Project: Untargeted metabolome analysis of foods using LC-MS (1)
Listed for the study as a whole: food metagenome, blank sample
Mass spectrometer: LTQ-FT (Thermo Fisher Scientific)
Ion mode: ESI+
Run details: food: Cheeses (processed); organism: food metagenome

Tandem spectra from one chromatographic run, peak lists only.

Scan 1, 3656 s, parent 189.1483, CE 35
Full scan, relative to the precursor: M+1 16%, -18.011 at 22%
(171.077,1000)
(172.041,58)
(132.045,36)

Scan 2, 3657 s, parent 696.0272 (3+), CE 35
(1919.306,1000)
(960.936,406)
(1993.112,259)
(640.730,222)
(1998.147,193)
(1964.434,187)
(1969.298,176)
(676.341,164)
(1896.964,147)
(735.403,124)
(1959.734,117)
(1990.777,95)
(1956.107,87)
(1881.993,80)
(1950.719,70)
(666.855,64)
(1972.798,62)
(1984.242,57)

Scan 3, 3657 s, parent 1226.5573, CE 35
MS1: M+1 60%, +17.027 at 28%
(1211.749,1000)
(1168.890,682)
(931.254,670)
(1052.777,657)
(757.789,649)
(1116.312,521)
(1045.316,422)
(740.273,334)
(781.749,333)
(1085.157,332)
(919.786,332)
(970.175,236)
(685.482,220)
(1061.534,195)
(866.201,194)
(1208.834,179)
(830.917,150)
(1151.561,136)

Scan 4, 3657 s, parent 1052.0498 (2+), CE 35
(1994.721,1000)
(1955.175,837)
(1868.839,746)
(1975.935,698)
(1989.524,621)
(1978.697,592)
(736.388,365)
(735.512,265)
(1883.428,234)
(888.591,194)
(807.404,163)
(1945.578,137)
(1901.755,120)
(1968.423,115)
(806.312,93)
(887.693,86)
(1911.605,85)
(491.279,75)

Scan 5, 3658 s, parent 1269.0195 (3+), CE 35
(1970.547,1000)
(1976.185,269)
(1973.854,141)
(1891.749,110)
(1886.558,98)
(1998.382,82)
(1993.859,79)
(1032.497,74)
(1949.281,62)
(1967.884,53)
(1883.240,44)
(1991.541,41)
(1833.346,37)
(1909.759,37)
(1972.765,37)
(1472.675,36)
(1138.479,34)
(1229.712,33)

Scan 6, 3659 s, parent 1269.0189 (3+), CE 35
(1934.544,1000)
(1870.999,683)
(1907.376,502)
(1994.948,468)
(1962.300,466)
(1032.564,429)
(1980.607,422)
(1941.478,418)
(1962.916,410)
(1985.109,404)
(1955.287,387)
(1964.527,373)
(1998.367,329)
(1931.373,307)
(1924.399,267)
(1957.872,242)
(1987.087,233)
(1909.905,231)

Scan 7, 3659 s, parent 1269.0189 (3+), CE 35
(1913.050,1000)
(1032.607,987)
(1387.724,645)
(1472.843,490)
(1545.696,462)
(1138.631,456)
(1387.105,350)
(1301.550,349)
(1546.731,336)
(1957.933,304)
(1484.809,292)
(1033.738,291)
(1130.895,289)
(1334.311,279)
(1635.982,229)
(1167.253,206)
(1228.697,190)
(1909.603,174)

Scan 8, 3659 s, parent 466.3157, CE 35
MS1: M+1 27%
(449.222,1000)
(431.429,631)
(430.812,244)
(413.438,156)
(448.239,128)
(374.390,99)
(355.408,52)
(373.293,36)
(406.435,34)

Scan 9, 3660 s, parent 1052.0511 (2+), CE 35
(1978.967,1000)
(1970.319,630)
(1906.517,565)
(1875.733,438)
(1954.343,405)
(736.491,291)
(735.301,248)
(888.445,148)
(807.434,129)
(1884.339,111)
(1918.467,107)
(1975.298,103)
(1913.176,97)
(1935.481,94)
(887.421,75)
(1961.777,73)
(1926.799,72)
(1978.121,69)

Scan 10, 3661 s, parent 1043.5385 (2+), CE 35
(1935.703,1000)
(1955.858,816)
(1990.166,426)
(1968.999,357)
(1974.222,332)
(1943.881,331)
(1922.122,206)
(1949.443,196)
(1921.324,188)
(1280.589,160)
(1351.497,159)
(1983.444,142)
(1858.607,117)
(1961.695,115)
(1909.295,94)
(1905.754,77)
(806.279,72)
(1980.593,66)

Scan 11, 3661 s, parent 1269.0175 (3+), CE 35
(1916.062,1000)
(1972.165,959)
(1989.444,812)
(1945.158,703)
(1387.266,585)
(1986.405,575)
(1032.718,454)
(1883.128,445)
(1937.852,289)
(1138.705,274)
(1941.075,256)
(1301.671,250)
(1545.595,228)
(1953.214,220)
(1990.989,188)
(1845.729,161)
(1919.773,153)
(1484.766,129)

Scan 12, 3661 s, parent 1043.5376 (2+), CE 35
(1997.517,1000)
(1960.252,904)
(1977.077,718)
(1878.151,370)
(1974.883,341)
(1835.101,323)
(1995.905,279)
(1883.633,240)
(1936.004,170)
(1965.542,167)
(1995.202,161)
(1989.150,131)
(1963.553,129)
(1902.584,117)
(1959.124,82)
(1925.925,73)
(1940.468,69)
(1945.439,60)

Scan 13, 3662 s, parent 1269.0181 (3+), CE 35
(1986.200,1000)
(1387.679,334)
(1032.639,315)
(1992.765,287)
(1976.500,189)
(1968.489,136)
(1301.645,125)
(1545.725,116)
(1472.743,99)
(1882.326,75)
(933.583,73)
(1484.868,70)
(1473.834,70)
(1138.710,68)
(1635.748,63)
(1131.154,60)
(1167.374,58)
(1546.707,58)

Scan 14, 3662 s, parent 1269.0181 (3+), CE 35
(1971.025,1000)
(1956.502,583)
(1926.362,472)
(1997.320,355)
(1854.700,227)
(1993.418,215)
(1874.156,193)
(1948.594,191)
(1994.288,163)
(1987.352,147)
(1947.387,105)
(1989.671,99)
(1301.682,70)
(1972.029,69)
(1977.571,67)
(1915.973,67)
(948.723,63)
(1492.994,63)

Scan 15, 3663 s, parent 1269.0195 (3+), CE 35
(1962.111,1000)
(1032.628,471)
(1387.323,456)
(1301.500,193)
(1472.694,181)
(1228.716,179)
(1909.877,171)
(1545.814,152)
(1635.859,146)
(1138.755,140)
(1945.162,133)
(1334.308,104)
(1890.449,90)
(1484.979,89)
(1131.072,85)
(933.591,84)
(1992.054,76)
(1978.248,72)

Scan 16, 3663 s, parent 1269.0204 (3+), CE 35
(1963.380,1000)
(1998.568,881)
(1977.130,624)
(1918.350,528)
(1819.827,445)
(1886.413,436)
(1985.275,431)
(1387.218,390)
(1967.433,319)
(1990.486,270)
(1545.747,244)
(1992.189,235)
(1032.408,233)
(1955.688,232)
(1130.737,230)
(1891.479,211)
(1203.339,203)
(1997.148,188)

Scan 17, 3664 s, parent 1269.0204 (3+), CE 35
(1387.507,1000)
(1032.625,790)
(1900.310,345)
(1545.756,280)
(1472.644,253)
(1635.837,247)
(1301.694,227)
(1033.630,218)
(1138.540,204)
(1228.601,182)
(1546.725,163)
(1130.831,155)
(1938.849,148)
(933.740,146)
(1484.733,145)
(1911.030,139)
(1909.838,131)
(1167.034,129)

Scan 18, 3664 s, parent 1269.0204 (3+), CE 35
(1964.110,1000)
(1032.646,806)
(1975.089,745)
(1949.586,694)
(1999.639,534)
(1388.131,531)
(1387.474,500)
(1033.644,404)
(1334.805,296)
(1301.636,289)
(1138.621,287)
(1472.728,285)
(1473.793,255)
(1252.999,255)
(1302.719,255)
(1130.854,238)
(1545.781,227)
(1546.683,203)

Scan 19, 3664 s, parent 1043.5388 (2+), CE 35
(1988.420,1000)
(1882.221,472)
(1964.278,433)
(1976.594,401)
(1948.587,212)
(1933.214,199)
(1280.590,166)
(1902.788,144)
(1893.691,119)
(806.574,108)
(1985.105,91)
(1998.152,85)
(1896.338,84)
(1940.460,83)
(1967.358,68)
(1351.874,62)
(1995.223,53)
(1836.337,52)

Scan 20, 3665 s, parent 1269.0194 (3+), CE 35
(1387.934,1000)
(1032.610,926)
(1994.296,906)
(1033.680,363)
(1969.389,319)
(1301.606,317)
(1130.996,300)
(1472.924,300)
(1895.764,299)
(1545.809,291)
(1302.692,269)
(1473.870,266)
(1998.067,265)
(1138.551,258)
(1167.246,233)
(1387.309,224)
(1546.724,217)
(1334.532,194)

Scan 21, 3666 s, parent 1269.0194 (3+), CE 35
(1929.115,1000)
(1967.618,739)
(1945.438,539)
(1937.415,450)
(1997.224,213)
(1844.855,158)
(1993.028,137)
(1795.428,110)
(1973.424,97)
(1959.625,92)
(1872.951,67)
(1964.992,61)
(1978.210,60)
(1946.615,57)
(1864.862,54)
(1972.492,43)
(1925.305,41)
(1995.819,34)

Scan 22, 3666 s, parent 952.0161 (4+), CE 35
(1963.756,1000)
(1032.559,860)
(1967.232,520)
(1914.439,445)
(925.239,333)
(1924.626,323)
(737.076,321)
(933.569,313)
(1908.115,272)
(1838.416,253)
(1931.477,235)
(1928.516,211)
(1301.865,198)
(1993.159,175)
(614.978,171)
(1983.669,169)
(1909.531,168)
(1545.757,168)

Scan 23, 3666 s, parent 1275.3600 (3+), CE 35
(1990.100,1000)
(1970.201,957)
(1986.220,878)
(1999.824,856)
(1830.646,689)
(1997.554,474)
(1971.969,418)
(1864.029,367)
(1936.825,354)
(1883.375,343)
(1989.214,301)
(1992.043,237)
(1933.269,193)
(1945.871,188)
(1944.756,165)
(1979.916,152)
(1819.658,143)
(1996.937,143)

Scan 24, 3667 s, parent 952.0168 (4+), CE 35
(1995.997,1000)
(1953.025,357)
(1958.456,290)
(1032.598,134)
(1989.297,122)
(1886.053,115)
(1994.909,94)
(925.214,93)
(1831.082,88)
(1796.697,70)
(1992.640,67)
(1900.478,56)
(1930.288,53)
(1946.444,53)
(918.874,52)
(1301.593,48)
(868.014,47)
(1991.693,42)

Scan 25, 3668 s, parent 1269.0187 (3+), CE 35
(1032.657,1000)
(1387.602,985)
(1991.203,606)
(1033.673,386)
(1388.254,314)
(1301.672,297)
(1130.989,282)
(1472.764,282)
(1138.645,268)
(1546.756,262)
(1969.862,254)
(1085.742,238)
(1930.164,238)
(1545.782,233)
(1473.755,232)
(1635.712,230)
(1252.986,213)
(1302.657,210)

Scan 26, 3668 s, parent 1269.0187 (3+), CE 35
(1970.509,1000)
(1997.428,571)
(1886.821,560)
(1891.419,515)
(1982.714,401)
(1863.284,360)
(1851.102,294)
(1976.707,251)
(1972.478,184)
(1854.248,161)
(1896.838,154)
(1983.919,137)
(1938.449,132)
(1932.898,131)
(1996.078,129)
(1884.804,127)
(1777.153,121)
(1956.197,111)

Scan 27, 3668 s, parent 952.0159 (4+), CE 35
(1894.142,1000)
(1990.118,560)
(1997.563,477)
(1032.607,428)
(1866.849,362)
(925.254,316)
(933.508,200)
(737.052,185)
(1955.323,156)
(1033.466,153)
(1138.624,132)
(1301.371,132)
(651.437,121)
(1892.646,109)
(835.498,104)
(1472.818,96)
(1987.966,95)
(1951.968,91)

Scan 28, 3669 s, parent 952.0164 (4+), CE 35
(1898.092,1000)
(1990.017,341)
(1993.955,220)
(1032.681,166)
(1936.113,131)
(1930.945,121)
(1975.907,111)
(1991.038,107)
(1997.675,102)
(1948.920,92)
(924.914,68)
(933.648,59)
(1917.800,56)
(915.809,54)
(1301.389,51)
(1110.624,48)
(1138.415,48)
(1083.023,40)

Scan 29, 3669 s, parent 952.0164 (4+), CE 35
(1032.539,1000)
(1937.088,740)
(925.206,715)
(737.081,666)
(1990.874,500)
(1965.069,421)
(933.603,399)
(1301.504,367)
(1033.601,347)
(1138.672,324)
(1941.106,260)
(818.500,257)
(615.187,250)
(864.585,241)
(1963.764,232)
(1228.684,229)
(1252.845,227)
(773.120,224)

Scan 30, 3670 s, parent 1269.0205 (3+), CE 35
(1972.596,1000)
(1906.097,720)
(1948.514,549)
(1993.189,510)
(1993.952,425)
(1961.074,358)
(1997.581,353)
(1919.133,250)
(1877.862,209)
(1974.450,105)
(1986.214,93)
(1970.635,88)
(1999.051,84)
(1571.245,76)
(1348.119,74)
(1787.329,71)
(1886.061,64)
(1942.814,64)

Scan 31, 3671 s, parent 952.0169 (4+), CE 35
(1993.311,1000)
(1938.648,925)
(1032.682,623)
(1955.765,619)
(1906.338,545)
(1954.039,478)
(1952.615,472)
(1301.737,384)
(736.931,272)
(925.316,269)
(1387.631,266)
(1138.622,259)
(933.505,246)
(1967.703,231)
(1998.166,208)
(1033.733,204)
(864.541,197)
(1926.564,165)

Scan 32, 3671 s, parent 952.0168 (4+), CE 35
(1981.094,1000)
(1032.623,374)
(1957.114,268)
(1973.618,208)
(1301.776,203)
(737.116,185)
(925.311,157)
(1985.993,151)
(1931.438,151)
(615.140,122)
(934.057,113)
(1033.767,98)
(1138.718,86)
(933.305,80)
(818.482,79)
(743.030,78)
(1228.589,73)
(1897.877,73)

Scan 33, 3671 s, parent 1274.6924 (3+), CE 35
(1940.683,1000)
(1931.464,589)
(1988.192,240)
(1944.142,192)
(1900.813,191)
(1980.558,155)
(1948.878,114)
(1941.450,103)
(1975.635,92)
(1962.170,89)
(1528.348,62)
(1946.721,57)
(1853.440,55)
(1989.690,49)
(1929.119,48)
(1968.885,45)
(1259.276,38)
(784.298,38)

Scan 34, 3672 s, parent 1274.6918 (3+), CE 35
(1992.785,1000)
(1996.618,417)
(1990.677,349)
(1875.542,274)
(1979.265,213)
(1963.879,210)
(1974.342,185)
(1912.336,185)
(1988.970,169)
(1997.742,99)
(1976.231,86)
(1858.151,74)
(1827.127,72)
(1493.146,61)
(1878.043,60)
(1919.225,55)
(1972.783,48)
(1853.143,43)

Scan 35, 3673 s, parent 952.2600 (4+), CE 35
(1986.943,1000)
(1942.291,358)
(1996.418,284)
(1994.373,190)
(1981.720,189)
(1934.763,160)
(1990.401,143)
(1032.597,79)
(920.025,71)
(737.065,65)
(925.251,58)
(1837.929,55)
(1997.176,44)
(1978.551,44)
(1914.421,36)
(864.432,32)
(981.269,31)

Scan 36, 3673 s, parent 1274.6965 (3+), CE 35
(1984.186,1000)
(1971.424,566)
(1932.147,500)
(1955.961,489)
(1940.340,350)
(1979.173,289)
(1958.713,258)
(1965.667,249)
(1949.605,192)
(1989.738,172)
(1962.672,170)
(1957.146,163)
(1776.798,156)
(1933.144,154)
(1795.940,152)
(1993.213,150)
(1960.256,142)
(1911.032,139)

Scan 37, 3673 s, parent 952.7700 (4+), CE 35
(1986.194,1000)
(1032.600,963)
(1301.639,599)
(925.328,474)
(736.806,443)
(1033.704,396)
(1228.658,376)
(864.526,328)
(933.479,313)
(1959.141,233)
(818.488,211)
(1965.202,211)
(1085.555,198)
(934.246,195)
(1167.472,191)
(1993.823,184)
(1302.761,180)
(1138.847,177)

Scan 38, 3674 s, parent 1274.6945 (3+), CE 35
(1989.197,1000)
(1972.709,683)
(1794.534,504)
(1990.035,495)
(1916.007,466)
(1969.865,428)
(1985.701,400)
(1905.019,361)
(1884.602,327)
(1955.285,284)
(1984.380,249)
(1816.391,248)
(1931.078,230)
(1983.327,227)
(1975.805,219)
(1939.008,195)
(1937.663,190)
(1552.707,188)

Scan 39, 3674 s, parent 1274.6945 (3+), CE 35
(1950.975,1000)
(1947.645,540)
(1980.155,344)
(1985.671,266)
(1947.015,229)
(1958.159,221)
(1975.152,216)
(1383.508,203)
(1995.358,116)
(1972.162,108)
(1856.728,98)
(1986.364,87)
(1920.105,78)
(1988.034,57)
(1554.362,53)
(1936.538,52)
(1976.135,52)
(1747.727,51)

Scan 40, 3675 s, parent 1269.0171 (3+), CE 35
(1388.023,1000)
(1032.641,793)
(1989.422,749)
(1033.600,618)
(1302.566,462)
(1987.217,390)
(1473.656,387)
(1138.588,362)
(1964.311,339)
(1472.535,325)
(1131.871,285)
(1998.114,279)
(1130.881,267)
(1474.808,261)
(1915.502,259)
(1999.016,258)
(1974.187,233)
(1167.430,229)

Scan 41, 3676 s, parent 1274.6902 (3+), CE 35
(1963.043,1000)
(1931.273,844)
(1942.090,744)
(1972.425,695)
(1996.399,612)
(1974.813,579)
(1992.607,449)
(1991.111,359)
(1964.982,354)
(1988.236,327)
(1830.910,275)
(1981.970,259)
(1971.098,247)
(1910.083,243)
(1998.720,239)
(1983.246,193)
(1957.510,143)
(1961.774,138)

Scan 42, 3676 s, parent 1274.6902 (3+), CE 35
(1990.845,1000)
(1977.187,460)
(1968.376,365)
(1907.844,329)
(1988.254,242)
(1966.677,234)
(1918.448,174)
(1961.046,159)
(1929.504,130)
(1985.982,120)
(1956.132,115)
(1858.161,87)
(1937.832,71)
(1952.622,69)
(1972.094,48)
(1984.990,47)
(1816.401,44)
(1977.963,43)

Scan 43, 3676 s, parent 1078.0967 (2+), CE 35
(1995.936,1000)
(1928.671,175)
(1998.955,103)
(1911.077,87)
(1972.183,77)
(1932.746,74)
(1989.739,54)
(1985.431,50)
(1228.815,48)
(1969.648,48)
(1934.362,40)
(1291.721,36)
(1948.910,33)

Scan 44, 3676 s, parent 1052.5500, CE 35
(735.538,1000)
(806.469,388)
(887.548,342)
(491.178,218)
(641.474,174)
(981.859,101)
(816.136,77)
(1034.290,73)
(788.540,63)
(514.836,60)
(869.450,47)
(963.542,42)
(703.559,41)
(542.542,40)
(904.815,36)
(570.410,34)
(1035.026,32)

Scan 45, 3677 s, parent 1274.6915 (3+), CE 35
(1928.869,1000)
(1947.009,410)
(1962.528,406)
(1884.292,176)
(1855.327,113)
(1915.887,87)
(1935.736,68)
(1956.547,55)
(1879.900,55)
(1936.790,51)
(1906.815,46)
(1985.373,44)
(1917.473,43)
(1920.444,42)
(1877.949,41)
(1930.270,36)
(1987.882,33)
(1971.471,31)

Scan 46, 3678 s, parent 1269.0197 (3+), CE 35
(1388.469,1000)
(1992.267,854)
(1032.666,796)
(1984.445,594)
(1899.767,490)
(1033.624,472)
(1975.523,428)
(1980.434,347)
(1753.008,325)
(1474.812,291)
(1898.672,272)
(1935.051,266)
(1301.792,255)
(1999.285,226)
(1944.836,210)
(1946.007,208)
(1138.470,204)
(1983.469,190)

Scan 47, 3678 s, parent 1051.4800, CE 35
(967.205,1000)
(964.822,708)
(1017.508,687)
(888.538,673)
(886.231,451)
(570.733,364)
(736.646,342)
(735.682,310)
(1033.451,238)
(759.948,235)
(780.012,201)

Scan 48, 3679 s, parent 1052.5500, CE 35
(735.364,1000)
(887.454,641)
(1028.679,463)
(806.597,319)
(788.403,195)
(491.355,188)
(880.326,136)
(570.035,93)
(840.481,89)
(896.026,87)
(781.767,64)
(859.356,64)
(420.278,64)
(562.443,41)
(922.140,41)
(706.621,38)
(1015.732,37)
(613.498,36)

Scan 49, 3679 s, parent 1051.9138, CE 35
(1000.990,1000)
(719.396,802)
(1040.634,786)
(1035.518,537)
(663.610,471)
(806.663,407)
(1032.325,400)
(888.374,357)
(1013.784,268)
(1016.649,257)
(570.461,229)
(624.231,217)
(759.543,197)
(662.653,170)
(902.469,161)
(318.398,159)
(817.104,136)
(938.130,105)

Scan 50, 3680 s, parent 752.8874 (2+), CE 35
(713.629,1000)
(806.478,917)
(699.354,789)
(1013.695,474)
(698.558,421)
(905.428,369)
(862.723,343)
(716.239,338)
(741.254,260)
(613.383,258)
(907.601,251)
(759.972,246)
(678.582,244)
(1012.833,222)
(1240.402,214)
(1010.384,204)
(898.861,198)
(1069.734,167)

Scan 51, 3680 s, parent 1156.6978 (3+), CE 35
(1999.931,1000)
(1949.702,544)
(1983.634,335)
(1971.859,308)
(1988.495,300)
(1957.560,289)
(1936.110,264)
(1877.079,260)
(1994.570,248)
(1947.026,235)
(1970.055,225)
(1122.509,153)
(1915.672,153)
(1952.498,147)
(1993.549,135)
(1921.503,130)
(1130.625,123)
(1315.437,102)

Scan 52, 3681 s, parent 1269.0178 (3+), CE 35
(1992.842,1000)
(1388.465,618)
(1032.677,532)
(1951.590,479)
(1989.454,300)
(1387.616,297)
(1033.646,279)
(1301.682,256)
(1131.796,208)
(1139.496,198)
(1334.654,184)
(1996.014,181)
(1161.846,172)
(1253.970,165)
(1473.708,161)
(1302.737,157)
(1545.792,154)
(1138.489,152)

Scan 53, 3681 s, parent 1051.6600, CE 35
(997.080,1000)
(1033.814,702)
(905.472,544)
(937.089,537)
(1007.525,448)
(743.577,296)
(763.875,288)
(880.237,287)
(1034.870,261)
(726.653,246)
(639.368,216)
(799.257,201)
(1031.258,178)
(326.287,104)

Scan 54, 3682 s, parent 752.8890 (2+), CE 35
(806.603,1000)
(699.423,549)
(957.882,380)
(731.414,360)
(708.951,335)
(672.931,320)
(958.883,319)
(1014.370,246)
(603.592,231)
(1339.528,219)
(905.472,218)
(453.480,208)
(786.190,195)
(743.756,191)
(891.977,187)
(969.649,184)
(723.576,178)
(1013.058,176)

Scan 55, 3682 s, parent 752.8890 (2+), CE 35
(699.270,1000)
(806.400,932)
(802.105,233)
(700.234,194)
(641.454,158)
(807.394,149)
(735.312,141)
(671.775,127)
(704.440,68)
(770.227,53)
(231.344,52)
(905.459,51)
(732.863,51)
(1340.692,39)
(600.261,37)
(703.733,37)
(653.540,36)
(735.996,35)

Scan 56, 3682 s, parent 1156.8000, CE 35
(1007.734,1000)
(957.077,698)
(937.094,636)
(1094.972,586)
(1123.410,548)
(1096.280,476)
(682.453,475)
(1056.424,396)
(714.543,386)
(1097.956,266)
(1133.536,252)
(1124.284,245)
(812.217,235)
(1071.817,216)
(989.668,215)
(1125.148,207)
(911.198,199)
(1128.939,192)

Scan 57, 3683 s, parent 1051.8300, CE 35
(1024.803,1000)
(887.315,228)
(545.366,212)
(487.098,175)
(714.236,142)

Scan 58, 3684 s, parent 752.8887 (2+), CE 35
(699.188,1000)
(806.450,897)
(735.553,101)
(807.442,90)
(600.241,71)
(905.583,63)
(1052.461,60)
(826.399,52)
(770.470,51)
(700.302,50)
(491.272,50)
(641.149,39)
(1339.517,36)
(1014.156,36)
(453.396,31)

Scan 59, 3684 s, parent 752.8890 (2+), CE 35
(699.340,1000)
(806.471,809)
(713.236,429)
(1339.350,241)
(735.175,142)
(1052.565,136)
(600.485,96)
(905.367,91)
(744.641,88)
(831.464,80)
(729.411,76)
(1140.830,75)
(899.322,74)
(1069.689,73)
(675.344,71)
(630.551,66)
(644.615,59)
(583.852,58)

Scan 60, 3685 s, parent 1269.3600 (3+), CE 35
(1976.722,1000)
(1987.199,754)
(1980.849,530)
(1973.283,431)
(1978.581,411)
(1881.370,388)
(1995.053,320)
(1977.578,121)
(1972.132,106)
(1968.538,89)
(1982.428,74)
(1856.161,62)
(1254.654,60)
(1389.735,53)
(1005.007,53)
(1443.972,52)
(1016.197,49)
(1884.871,43)

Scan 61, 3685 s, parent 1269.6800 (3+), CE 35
(1032.459,1000)
(1387.238,778)
(1995.195,762)
(1998.226,549)
(1980.805,527)
(1990.422,425)
(1085.262,412)
(1999.953,351)
(1874.403,347)
(1545.691,305)
(1301.743,285)
(1472.686,275)
(1153.252,274)
(1945.081,260)
(1138.411,259)
(1247.588,256)
(1036.013,238)
(1768.773,200)

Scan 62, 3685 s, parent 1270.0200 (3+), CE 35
(1904.578,1000)
(1978.395,756)
(1387.559,558)
(1915.424,530)
(1032.601,464)
(1995.683,310)
(1130.751,206)
(1896.371,198)
(1968.417,182)
(1545.697,176)
(1909.719,167)
(1910.792,166)
(1472.831,161)
(1033.836,158)
(1167.450,151)
(1584.945,123)
(1981.605,122)
(1197.565,121)

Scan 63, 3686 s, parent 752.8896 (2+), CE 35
(806.441,1000)
(699.349,813)
(735.474,146)
(770.288,121)
(905.431,90)
(1014.166,74)
(1052.426,71)
(600.172,65)
(790.087,64)
(712.387,56)
(453.272,42)
(1339.161,39)
(641.243,37)
(807.314,36)
(742.588,33)
(611.802,33)
(1165.423,31)

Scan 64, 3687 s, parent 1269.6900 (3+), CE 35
(1991.098,1000)
(1864.098,761)
(1974.272,359)
(1964.043,296)
(1387.336,288)
(1989.723,268)
(1946.504,228)
(1032.613,219)
(1999.372,219)
(1545.668,205)
(1958.595,199)
(1996.195,189)
(1992.744,152)
(1472.128,136)
(1389.290,131)
(1969.397,128)
(1896.230,125)
(1927.095,124)

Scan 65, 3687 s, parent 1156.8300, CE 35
(1126.492,1000)
(1007.653,838)
(1139.305,599)
(847.914,375)
(815.357,219)
(1097.567,217)
(893.661,210)
(835.354,192)
(342.375,176)
(941.764,175)
(917.887,171)
(979.882,171)
(1036.567,155)
(645.343,151)
(550.631,146)
(1021.708,132)
(654.430,124)
(554.291,122)

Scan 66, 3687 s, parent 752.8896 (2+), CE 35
(699.214,1000)
(807.417,957)
(700.239,845)
(806.482,720)
(671.031,155)
(928.022,130)
(771.477,125)
(736.502,124)
(1340.474,114)
(1053.199,107)
(906.611,97)
(905.641,91)
(1015.369,85)
(600.240,71)
(502.419,69)
(770.327,66)
(509.103,66)
(514.266,66)

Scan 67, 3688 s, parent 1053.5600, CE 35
(736.503,1000)
(888.520,891)
(735.461,708)
(807.623,358)
(1035.735,241)
(887.429,233)
(491.115,229)
(789.253,123)
(571.255,120)
(570.312,112)
(806.745,82)
(492.244,73)
(771.594,69)
(1009.465,63)
(891.224,60)
(860.567,51)
(859.171,51)
(641.441,45)

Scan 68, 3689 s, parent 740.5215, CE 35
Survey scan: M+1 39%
(599.588,1000)
(723.622,60)

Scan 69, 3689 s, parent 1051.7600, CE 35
(888.545,1000)
(1016.115,984)
(482.785,419)
(945.974,226)
(953.747,188)
(845.519,183)
(922.972,134)
(1034.028,117)
(1038.270,70)

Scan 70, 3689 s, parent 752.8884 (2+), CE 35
(699.266,1000)
(807.592,793)
(700.255,643)
(806.588,471)
(670.899,109)
(601.408,94)
(736.138,84)
(1023.076,73)
(917.584,71)
(906.410,65)
(709.765,64)
(1052.375,54)
(1053.457,54)
(600.231,39)
(621.919,38)
(1015.998,37)
(770.586,37)
(1242.224,33)

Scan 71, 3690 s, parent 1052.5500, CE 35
(735.441,1000)
(887.393,673)
(806.400,253)
(788.214,200)
(971.262,199)
(491.300,190)
(562.472,153)
(570.375,122)
(1034.421,105)
(717.464,80)
(641.342,60)
(813.752,52)
(326.189,52)
(859.411,44)
(788.869,33)
(929.613,32)
(856.265,31)

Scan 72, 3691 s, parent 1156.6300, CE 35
(1083.969,1000)
(1007.808,843)
(682.509,726)
(1133.728,510)
(615.893,463)
(1035.364,425)
(1098.319,260)
(1147.508,257)
(806.398,254)
(654.747,205)
(491.850,203)
(1137.941,172)
(912.848,150)
(689.599,141)
(860.083,138)
(960.521,135)
(455.309,121)
(742.171,99)

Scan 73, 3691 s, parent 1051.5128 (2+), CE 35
(1978.887,1000)
(1984.731,681)
(1944.859,654)
(1997.895,607)
(1961.062,473)
(1940.904,367)
(1964.504,253)
(1087.178,230)
(1985.427,228)
(1920.301,222)
(1943.516,213)
(1967.711,187)
(1986.618,183)
(1286.847,170)
(1983.542,159)
(1934.912,157)
(892.437,142)
(1783.818,142)

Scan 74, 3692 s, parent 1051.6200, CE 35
(1033.360,1000)
(843.854,987)
(821.330,961)
(779.703,693)
(904.632,463)
(527.473,344)
